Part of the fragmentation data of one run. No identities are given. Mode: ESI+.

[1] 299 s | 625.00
mz_array = np.array([553.319,491.319,421.112,365.194,311.183,307.152,302.212,279.093,267.163,233.201,207.066,201.047,149.023,84.960])
intensity_array = np.array([67.6,45.5,43.5,54.5,33.8,29.3,97.4,61.5,25.4,25.5,33.2,58.7,42.9,100.0])

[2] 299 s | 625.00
mz_array = np.array([567.299,553.319,491.318,421.113,365.193,361.220,307.151,302.212,279.094,267.161,207.065,201.047,149.023,84.960])
intensity_array = np.array([22.9,82.2,45.0,41.0,65.5,27.9,24.0,69.1,59.3,23.2,29.4,53.5,44.7,100.0])

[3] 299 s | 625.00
mz_array = np.array([567.298,553.320,491.318,421.111,365.194,307.151,302.211,279.093,267.163,207.065,201.047,149.024,97.970,84.960])
intensity_array = np.array([23.2,100.0,35.2,24.7,67.8,19.3,36.1,55.2,19.1,19.6,50.0,39.0,23.2,89.6])

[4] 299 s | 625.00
mz_array = np.array([567.300,554.323,553.320,491.319,421.110,365.192,361.220,307.152,302.212,279.094,267.162,201.047,149.024,84.960])
intensity_array = np.array([22.3,20.5,100.0,24.4,21.1,57.4,16.5,14.4,17.4,38.7,15.1,36.1,26.9,67.2])

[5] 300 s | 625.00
mz_array = np.array([567.298,554.322,553.319,491.320,421.112,365.193,361.218,307.152,279.094,267.162,201.047,149.024,97.969,84.960])
intensity_array = np.array([25.0,17.9,100.0,24.8,17.7,54.6,15.3,16.7,43.6,17.6,42.4,23.9,15.7,75.0])

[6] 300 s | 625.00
mz_array = np.array([567.298,554.325,553.318,491.823,491.319,365.192,361.219,307.152,279.094,267.160,201.047,149.024,91.055,84.960])
intensity_array = np.array([33.3,20.2,100.0,14.8,30.5,63.4,16.0,17.3,47.4,19.4,45.8,23.1,15.6,72.7])

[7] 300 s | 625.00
mz_array = np.array([567.298,554.323,553.318,491.319,365.193,361.218,307.151,279.094,267.162,201.047,149.024,97.969,91.055,84.960])
intensity_array = np.array([41.7,18.6,100.0,33.5,77.5,17.3,20.4,66.9,20.4,56.5,29.9,20.6,19.8,92.5])

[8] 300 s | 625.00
mz_array = np.array([567.298,553.318,491.319,450.292,406.218,365.193,314.212,307.153,279.094,267.162,201.047,149.023,97.969,84.960])
intensity_array = np.array([42.1,75.7,36.0,28.5,20.3,80.4,20.3,24.0,67.1,20.2,67.9,31.4,21.5,100.0])

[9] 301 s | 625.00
mz_array = np.array([567.299,553.319,491.319,450.292,406.213,365.193,314.212,307.152,279.094,201.047,149.024,97.969,91.054,84.960])
intensity_array = np.array([37.8,68.4,36.1,42.6,25.1,76.0,75.8,25.2,63.4,56.0,32.7,24.4,22.9,100.0])

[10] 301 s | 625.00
mz_array = np.array([567.298,553.320,491.318,450.292,406.217,365.192,315.215,314.211,279.094,207.067,201.046,149.025,97.969,84.960])
intensity_array = np.array([16.1,39.8,11.2,24.2,15.6,44.9,16.1,100.0,31.6,11.5,30.4,18.0,12.6,56.7])

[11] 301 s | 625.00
mz_array = np.array([567.300,553.319,491.316,450.293,406.216,365.194,315.215,314.212,296.200,279.093,201.046,149.024,91.055,84.960])
intensity_array = np.array([9.0,26.0,6.7,12.8,10.2,26.4,19.2,100.0,9.3,19.8,19.4,11.5,7.0,32.8])

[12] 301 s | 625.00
mz_array = np.array([567.298,553.319,450.294,406.216,365.193,315.216,314.212,307.152,296.202,279.094,207.066,201.046,149.024,84.960])
intensity_array = np.array([7.8,20.7,8.0,9.6,25.0,18.7,100.0,5.8,9.2,14.8,6.7,13.2,13.6,23.2])

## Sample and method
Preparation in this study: Root exudates from hydroponic cultures; Acquity UPLC (T3 column) with Xevo G2-XS Q-TOF, positive mode, DIA acquisition.
Study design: Root exudates of 19 cover crop species grown hydroponically were profiled by LC-MS/MS in DIA mode. The design compares exudate chemistry across crop species, with three replicates per species plus QC, prep and water blanks.
Method: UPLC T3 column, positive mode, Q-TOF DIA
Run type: pooled QC
Project: CoverCrop RootExudates LCMS/MS DIA
Tags: cover crops, root exudates
